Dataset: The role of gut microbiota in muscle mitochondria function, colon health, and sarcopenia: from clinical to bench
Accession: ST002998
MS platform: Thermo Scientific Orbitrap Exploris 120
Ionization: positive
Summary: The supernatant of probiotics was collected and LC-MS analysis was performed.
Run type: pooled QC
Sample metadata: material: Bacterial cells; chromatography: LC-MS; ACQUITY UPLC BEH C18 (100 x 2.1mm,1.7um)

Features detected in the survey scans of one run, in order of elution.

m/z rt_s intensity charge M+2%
541.3 251 7.9e5 - -
319.2 251 7.5e5 - -
804.4 251 5.0e5 - -
803.9 251 4.5e5 1 -
581.8 251 3.9e6 1 -
661.3 251 3.4e6 1 12
582.3 251 2.3e6 - -
574.2 251 2.2e6 - -
324.1 251 2.2e6 - -
376.2 251 2.0e6 - -
345.2 251 1.1e6 - -
430.2 251 9.7e5 - -
625.8 251 8.6e5 1 -
112.1 251 7.9e5 - -
306.2 251 6.8e5 - -
1022.5 251 6.6e5 1 -
640.3 252 1.2e6 - -
447.2 252 1.1e6 - -
367.1 252 1.0e6 - -
335.1 252 9.0e5 - -
499.1 252 8.3e5 1 -
501.7 252 6.7e5 - -
780.4 252 6.2e5 1 -
302.2 252 5.4e5 - -
488.8 252 4.9e5 - -
489.3 252 4.7e5 - -
679.3 253 1.5e6 1 -
416.2 253 1.5e6 1 -
392.2 253 9.6e5 - -
631.3 253 7.5e5 - -
639.3 253 6.0e5 - -
200.1 253 5.6e5 - -
835.4 253 4.8e5 - -
248.2 253 6.1e6 - -
285.2 253 4.4e6 1 -
783.4 253 2.5e6 1 -
289.2 253 1.6e6 - -
500.3 253 1.1e6 - -
455.7 253 1.1e6 - -
334.2 253 1.1e6 - -
544.3 253 8.8e5 - -
683.3 253 8.7e5 - -
456.2 253 6.9e5 - -
260.2 253 6.7e5 - -
503.3 253 6.2e5 - -
702.3 253 5.7e5 - -
616.3 253 5.7e5 1 -
908.4 253 5.4e5 1 -
322.2 253 5.4e5 - -
641.8 253 5.1e5 - -
500.8 253 4.8e5 - -
433.2 253 4.7e5 - -
809.4 253 4.6e5 - -
387.2 254 4.2e6 1 -
610.3 254 3.7e6 - -
364.1 254 3.2e6 1 -
551.2 254 2.6e6 1 -
546.2 254 1.8e6 1 -
290.1 254 1.7e6 - -
361.2 254 1.4e6 - -
327.7 254 7.0e5 - -
152.1 254 6.6e5 - -
451.7 254 5.7e5 - -
474.2 254 4.8e5 - -
608.3 254 4.4e5 - -
788.4 255 2.5e6 1 9
504.3 255 2.2e6 1 -
687.3 255 1.5e6 1 10
386.2 255 1.2e6 - -
494.3 255 8.1e5 - -
419.2 255 6.4e5 - -
397.1 255 4.4e5 - -
625.3 255 4.3e6 1 9
313.2 255 3.9e6 1 -
321.2 255 3.8e6 - -
600.3 255 1.8e6 - -
669.4 255 1.5e6 1 -
321.7 255 1.3e6 - -
428.2 255 1.2e6 1 -
406.2 255 1.1e6 - -
313.7 255 1.0e6 - -
785.4 255 9.1e5 1 -
239.1 255 8.1e5 1 -
469.2 255 6.4e5 - -
521.8 255 5.9e5 - -
487.2 255 5.6e5 - -
247.7 255 5.4e5 - -
476.2 256 6.0e6 1 -
303.2 256 6.0e6 - -
261.2 256 2.8e6 - -
408.2 256 2.6e6 - -
238.0 256 1.4e6 - -
628.8 256 1.0e6 1 -
521.3 256 9.1e5 - -
1010.4 256 7.5e5 1 -
533.3 256 6.5e5 - -
445.2 256 6.5e5 - -
629.3 256 6.3e5 - -
690.4 256 5.8e5 1 -
1041.5 256 5.3e5 1 -
613.8 256 4.9e5 1 -
895.4 256 4.8e5 1 -
405.2 256 4.8e5 - -
620.3 257 4.3e6 1 10
304.2 257 4.0e6 - -
271.2 257 3.2e6 - -
349.2 257 2.7e6 1 -
258.1 257 1.6e6 - -
457.3 257 1.5e6 1 -
414.2 257 1.0e6 - -
498.2 257 7.8e5 - -
709.9 257 5.9e5 - -
460.2 257 5.2e5 - -
717.3 257 5.0e5 - -
526.3 257 5.0e6 1 -
886.4 257 2.9e6 1 13
548.3 257 1.3e6 - -
867.4 257 1.2e6 1 -
580.3 257 1.0e6 1 -
402.2 257 9.0e5 - -
346.2 257 8.5e5 - -
517.2 257 8.1e5 - -
619.3 257 8.0e5 - -
497.7 257 7.6e5 - -
333.2 257 7.2e5 - -
580.8 257 6.9e5 - -
403.7 257 5.7e5 - -
619.8 257 5.7e5 - -
599.3 257 5.4e5 - -
654.1 257 5.3e5 1 -
446.7 258 4.5e6 1 -
601.3 258 3.0e6 1 -
262.1 258 2.3e6 - -
447.2 258 1.9e6 - -
347.2 258 1.9e6 - -
601.8 258 1.7e6 - -
743.4 258 1.2e6 1 -
610.8 258 1.2e6 1 -
255.1 258 9.6e5 - -
684.3 258 8.8e5 1 -
562.3 258 7.2e5 - -
684.9 258 6.6e5 - -
709.3 258 5.6e5 1 -
618.3 258 5.1e5 - -
621.8 258 5.0e5 - -
722.3 259 2.5e6 1 -
427.2 259 1.0e6 - -
853.4 259 1.0e6 1 -
938.4 259 9.4e5 1 -
1136.5 259 8.5e5 1 19
882.4 259 6.8e5 - -
808.4 259 6.3e5 - -
427.7 259 5.2e5 - -
563.3 259 5.0e5 - -
378.2 259 4.6e5 - -
631.3 259 3.9e6 1 10
1096.5 259 1.5e6 1 -
305.2 259 1.2e6 - -
356.7 259 1.2e6 - -
712.4 259 9.9e5 - -
377.2 259 9.2e5 - -
376.2 259 6.8e5 - -
663.3 259 6.0e5 1 -
430.2 259 4.5e5 - -
606.3 260 2.4e6 1 -
257.2 260 2.1e6 - -
662.8 260 7.9e5 1 -
397.7 260 7.5e5 - -
854.9 260 5.1e5 1 -
459.2 260 4.4e5 - -
794.3 260 4.4e5 - -
272.2 261 6.6e6 1 -
781.9 261 3.4e6 1 -
263.1 261 3.3e6 - -
782.4 261 3.2e6 1 -
544.3 261 2.1e6 - -
348.1 261 2.0e6 - -
851.9 261 1.9e6 1 29
851.4 261 1.5e6 - -
852.4 261 1.3e6 - -
693.2 261 1.3e6 1 -
843.4 261 7.2e5 1 -
136.6 261 7.0e5 - -
620.8 261 5.9e5 - -
315.2 261 5.6e5 - -
736.3 261 4.4e5 1 -
380.2 261 3.6e6 1 -
289.1 261 1.5e6 - -
374.2 261 1.3e6 - -
932.5 261 1.2e6 1 16
299.7 261 1.1e6 - -
245.1 261 9.5e5 - -
533.2 261 8.7e5 - -
290.1 261 8.6e5 - -
738.4 261 7.6e5 1 -
492.8 261 6.1e5 - -
530.3 261 5.7e5 - -
738.9 261 4.7e5 - -
872.4 261 4.5e5 1 -
748.4 262 4.4e6 1 12
